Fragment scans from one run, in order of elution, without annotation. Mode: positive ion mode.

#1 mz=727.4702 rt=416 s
strong (>30%): 727.462
medium (5-30%): 724.956 724.452 291.242 247.214 177.117 133.090 89.063
weak (<5%): 725.965 725.463 539.304 495.272 451.246 407.217 363.192 292.243 254.154 248.218 221.145 210.125 188.110 175.102 166.096 165.096 155.105 149.100 147.085 146.099 144.081 134.094 131.074 124.085 121.069 102.072 87.047 85.104

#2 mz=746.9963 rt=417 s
strong (>30%): 291.242 247.214 177.118 133.090 89.063
medium (5-30%): 495.271 484.389 483.383 452.248 451.244 407.216 363.191 311.212 292.246 273.231 248.217 232.139 221.145 210.125 209.124 188.109 175.102 166.096 165.096 155.105 149.100 147.084 146.100 144.082 131.076 124.085 121.069 117.095 102.072 87.048 85.105

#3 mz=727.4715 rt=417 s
strong (>30%): 727.466
medium (5-30%): 724.963 724.457 291.243 247.215 177.119 133.091 89.063
weak (<5%): 725.966 725.462 539.303 495.276 452.251 451.249 407.221 363.192 292.244 248.219 232.140 221.146 210.125 188.110 166.097 165.097 163.117 155.105 149.102 147.086 146.099 144.083 131.076 124.085 121.070 102.072 87.048 85.105

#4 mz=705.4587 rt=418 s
strong (>30%): 705.452
medium (5-30%): 702.944 702.443 365.150 291.243 247.215 177.119 133.091 89.063
weak (<5%): 703.955 703.447 495.275 451.247 407.220 366.153 363.191 292.246 248.218 221.146 210.126 188.111 175.102 166.097 165.098 155.106 149.102 147.086 146.100 144.082 134.095 131.075 124.085 121.069 102.072 87.048 85.105

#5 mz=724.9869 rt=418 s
strong (>30%): 291.243 247.215 177.119 144.083 133.091 89.064
medium (5-30%): 539.306 496.279 495.276 451.247 407.220 365.151 363.191 292.248 289.202 273.234 248.219 232.140 221.147 210.124 209.126 188.111 175.103 166.097 165.097 163.118 155.105 147.086 146.098 131.075 124.085 121.070 117.095 102.071 87.049 85.106

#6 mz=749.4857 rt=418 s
strong (>30%): 749.480
medium (5-30%): 746.980 746.468 291.242 247.215 177.119 166.097 144.083 133.091 89.064
weak (<5%): 747.986 747.481 683.940 683.438 539.304 495.278 452.250 451.248 407.218 363.192 311.216 292.247 248.219 232.141 221.147 210.125 188.111 165.098 155.105 147.086 146.099 131.075 124.087 121.069 102.072 87.048

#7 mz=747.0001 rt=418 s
strong (>30%): 291.244 247.215 177.119 144.083 133.091 89.064
medium (5-30%): 691.423 495.274 484.392 483.388 451.248 407.219 363.191 335.269 292.247 273.232 248.218 232.142 221.147 210.125 209.125 188.111 175.103 166.096 165.097 155.105 149.102 147.086 146.100 134.095 131.075 124.086 121.069 102.073 87.048 71.091

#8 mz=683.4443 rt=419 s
strong (>30%): 683.440
medium (5-30%): 680.932 680.430 247.216 177.120 133.091 89.064
weak (<5%): 681.938 681.436 495.277 451.249 407.220 366.155 365.149 363.191 338.123 337.119 292.248 291.244 248.219 221.147 209.127 188.111 166.097 165.097 155.106 149.102 147.086 146.099 144.083 124.086 121.070 102.072 87.048 85.106 71.090

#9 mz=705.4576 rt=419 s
strong (>30%): 705.455
medium (5-30%): 702.947 702.445 365.152 247.216 177.120 133.092 89.064
weak (<5%): 703.950 703.451 495.277 452.253 451.251 407.221 366.156 363.194 292.249 291.244 248.219 232.140 221.147 210.128 188.112 166.097 165.098 155.106 149.102 147.086 146.100 144.083 131.076 124.087 121.070 102.072 87.047 85.105

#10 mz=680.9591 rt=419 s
strong (>30%): 365.151 337.119 247.216 133.092
medium (5-30%): 495.277 451.249 407.221 366.155 338.122 292.248 291.243 248.220 221.148 188.111 177.120 166.097 165.097 147.086 144.083 124.086 121.070 89.064 87.049
weak (<5%): 677.478 539.304 367.158 363.194 210.127 175.103 155.106 149.102 146.099 102.073 85.105

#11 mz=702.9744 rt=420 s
strong (>30%): 451.248 407.222 365.151 291.244 247.216 177.119 166.097 144.083 133.092 121.070 89.064
medium (5-30%): 539.303 496.280 495.275 452.253 366.156 363.193 292.247 273.233 254.153 248.219 221.148 210.125 188.111 175.105 165.098 163.118 155.106 149.103 147.086 135.085 124.086 117.096 102.072 87.048 85.106

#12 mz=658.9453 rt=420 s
strong (>30%): 291.243 247.216 177.119 144.083 133.091 121.070 89.064
medium (5-30%): 539.306 495.277 452.252 451.250 407.221 365.151 363.196 292.246 273.233 248.219 221.148 210.127 188.111 175.104 166.097 165.098 155.105 147.086 135.087 131.076 124.085 102.073 85.106

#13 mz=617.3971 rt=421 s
strong (>30%): 617.395
medium (5-30%): 614.887 614.385 540.026 247.215 133.091 89.064
weak (<5%): 615.890 615.391 558.038 495.275 478.007 476.012 451.248 407.218 393.983 363.193 291.242 248.218 221.146 188.111 177.119 166.097 165.097 163.118 155.105 149.102 147.085 146.100 144.083 124.085 121.069 102.072 87.048 85.105

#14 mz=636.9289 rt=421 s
strong (>30%): 451.246 291.244 247.215 177.119 144.082 133.091 121.070 89.064
medium (5-30%): 634.447 633.441 495.275 407.220 363.189 338.120 337.117 292.244 248.219 221.146 209.125 188.111 166.097 165.097 155.106 149.102 147.086 131.075 124.086 102.072 87.048

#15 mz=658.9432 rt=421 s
strong (>30%): 365.149 291.242 247.214 177.119 133.091 121.069 89.064
medium (5-30%): 657.390 495.274 451.248 407.217 366.153 363.193 292.244 248.218 232.139 225.138 221.146 210.124 188.109 166.097 165.097 155.104 149.100 147.087 146.099 144.083 134.094 124.086 102.073 87.048 85.104

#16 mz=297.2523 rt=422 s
strong (>30%): 169.128 155.148 95.089
medium (5-30%): 279.242 170.131 153.132 137.137 135.121 127.115 123.121 121.105 119.090 109.105 107.088 105.074 93.073 83.089 81.073 67.058
weak (<5%): 263.089 251.248 215.028 181.164 173.139 169.164 167.149 156.154 149.139 147.123 139.116 133.105 131.090 113.064 99.047 91.057 79.058

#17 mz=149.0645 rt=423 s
strong (>30%): 105.039
medium (5-30%): 149.065 106.042 95.053 77.042

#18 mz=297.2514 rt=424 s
strong (>30%): 183.143 169.128 95.089
medium (5-30%): 279.241 251.244 215.030 184.148 170.133 169.164 155.148 145.107 139.115 135.122 133.105 123.120 121.105 113.063 109.104 107.090 105.037 93.073 91.058 83.089 81.073 79.057 67.058
weak (<5%): 252.247 245.080 159.122 151.155 149.137 147.120 141.132 127.117 97.107 69.074

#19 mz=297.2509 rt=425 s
strong (>30%): 183.143 169.163
medium (5-30%): 251.243 184.146 169.127 153.132 141.131 135.121 121.104 113.063 109.104 107.087 97.104 95.088 93.073 83.089 81.073 79.058 69.073
weak (<5%): 155.149 151.151 67.057

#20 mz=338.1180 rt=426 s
strong (>30%): 338.115 335.201 273.107 215.029 105.035
medium (5-30%): 336.206 255.098 85.070

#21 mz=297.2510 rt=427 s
strong (>30%): 183.143 169.164 153.132 135.121 107.088 95.088 93.073 81.073
medium (5-30%): 279.238 261.227 251.244 233.234 186.228 184.146 181.164 169.129 163.151 163.118 154.137 149.136 149.102 145.105 131.091 121.105 111.084 109.105 105.073 97.105 97.067 96.093 91.058 83.088 83.052 79.057 69.074 67.057

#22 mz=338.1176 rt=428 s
strong (>30%): 338.119
medium (5-30%): 273.107 215.028 197.017 109.107 107.090 105.035

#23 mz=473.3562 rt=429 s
strong (>30%): 473.359
medium (5-30%): 427.334
weak (<5%): 471.314 470.288 428.340 427.278 409.311 382.327 381.324 353.209 340.287 339.274 289.184 277.105 261.116 233.075 213.170 207.062 179.076 177.116 149.135 133.089 121.107 105.036 89.063

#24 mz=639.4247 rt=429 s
strong (>30%): 639.425
medium (5-30%): 133.090
weak (<5%): 637.410 637.366 636.888 636.459 636.401 513.283 495.280 443.366 407.216 371.224 366.150 365.142 355.222 341.215 338.115 337.111 305.259 291.239 261.224 247.214 191.113 184.080 177.117 155.108 149.102 144.080 137.138 135.086 124.087 121.068 102.069 89.063 87.048 85.103

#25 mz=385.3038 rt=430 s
strong (>30%): 385.303
weak (<5%): 365.156 277.105 251.089 249.127 233.074 207.062 81.077

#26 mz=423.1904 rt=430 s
strong (>30%): 423.190 301.148
medium (5-30%): 421.297 420.290 371.220 353.212 302.152 180.996
weak (<5%): 421.234 372.226 357.242 355.216 337.217 335.205 324.337 251.088 243.104 162.983 152.999 133.102 123.121 105.037 95.086 89.063

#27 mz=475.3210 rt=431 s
strong (>30%): 475.321 473.358
medium (5-30%): 472.816 472.312 427.332
weak (<5%): 381.328 371.221 133.091 89.063

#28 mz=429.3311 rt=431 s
strong (>30%): 429.332
medium (5-30%): 369.184 324.337
weak (<5%): 406.769 406.267 371.222 370.184 365.157 357.249 353.206 326.339 325.342 321.131 285.065 277.103 267.060 251.084 233.078 215.031 207.061 163.082 163.029 149.062 133.092 105.037 81.076

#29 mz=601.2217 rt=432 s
strong (>30%): 601.222
medium (5-30%): 479.181 382.108 381.105 233.085
weak (<5%): 599.374 480.185 365.144 261.229 261.115 234.087 177.118 163.079 133.091 89.064

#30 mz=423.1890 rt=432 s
strong (>30%): 423.190 420.293 371.221 301.149
medium (5-30%): 421.289 372.227 354.219 353.207 180.994 152.999 133.090
weak (<5%): 421.244 415.198 339.232 335.206 302.149 199.005 163.080 162.982 149.136

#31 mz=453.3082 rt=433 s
strong (>30%): 453.306 450.297
medium (5-30%): 451.305 450.799 251.089 133.091 89.062
weak (<5%): 451.803 451.258 428.781 428.284 371.216 353.209 277.104 251.057 241.226 233.075 221.145 218.103 207.059 177.117 159.120 149.064 85.106

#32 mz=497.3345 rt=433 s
strong (>30%): 497.335
medium (5-30%): 495.328 494.829 494.322 133.089
weak (<5%): 495.830 472.311 451.216 433.205 419.239 377.218 333.198 319.148 289.167 277.105 251.088 241.223 233.075 207.059 177.116 166.095 144.082 95.089 89.063 89.045 85.104 58.043

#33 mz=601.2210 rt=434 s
strong (>30%): 601.221
medium (5-30%): 479.180 381.104 233.085
weak (<5%): 599.373 481.186 480.184 421.139 409.139 407.067 383.107 382.107 365.147 261.227 261.117 234.089 177.117 163.079 150.069 149.065 133.090 105.037 89.063

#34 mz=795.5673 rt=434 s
strong (>30%): 795.567
weak (<5%): 793.543 177.117 133.090 89.063

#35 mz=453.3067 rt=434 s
strong (>30%): 453.308 450.796 450.297
medium (5-30%): 451.299 277.101 251.082 133.089 89.062
weak (<5%): 451.804 437.245 428.787 428.278 427.332 381.323 371.222 285.078 233.077 207.055 196.091 183.085 177.116 174.077 149.065 144.081 105.074 102.068 85.105 71.090

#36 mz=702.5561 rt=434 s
strong (>30%): 702.555 177.117 133.089 89.063
medium (5-30%): 686.535 685.527 503.323 407.065 365.144 315.297 309.198 271.269 227.244 221.144 134.093 131.073 127.151 113.135 85.104 71.088
weak (<5%): 700.437 699.429 415.261 409.066 353.225 327.208 316.300 265.171 178.119 175.100 161.120 125.136 117.092 111.120 99.119 87.047

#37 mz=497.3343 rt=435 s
strong (>30%): 497.334
medium (5-30%): 495.333 494.825 494.322 177.115 133.090 89.062
weak (<5%): 495.822 494.256 473.311 472.812 433.210 371.246 301.100 289.169 285.079 251.087 233.075 225.068 144.085 134.095 102.071 85.103

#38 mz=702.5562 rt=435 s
strong (>30%): 702.557 177.116 133.089 89.062
medium (5-30%): 686.530 685.529 503.318 407.063 365.145 315.299 221.145 131.074 117.093 113.135 99.119 85.104
weak (<5%): 699.426 271.267 265.169 183.217 178.120 175.102 161.119 134.093 127.151 111.120 71.088

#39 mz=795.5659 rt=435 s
strong (>30%): 795.567
weak (<5%): 793.549 792.614 133.089 89.063

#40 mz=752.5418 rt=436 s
strong (>30%): 752.543
weak (<5%): 749.526 749.467

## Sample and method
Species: Homo sapiens
Acquired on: maXis
Preparation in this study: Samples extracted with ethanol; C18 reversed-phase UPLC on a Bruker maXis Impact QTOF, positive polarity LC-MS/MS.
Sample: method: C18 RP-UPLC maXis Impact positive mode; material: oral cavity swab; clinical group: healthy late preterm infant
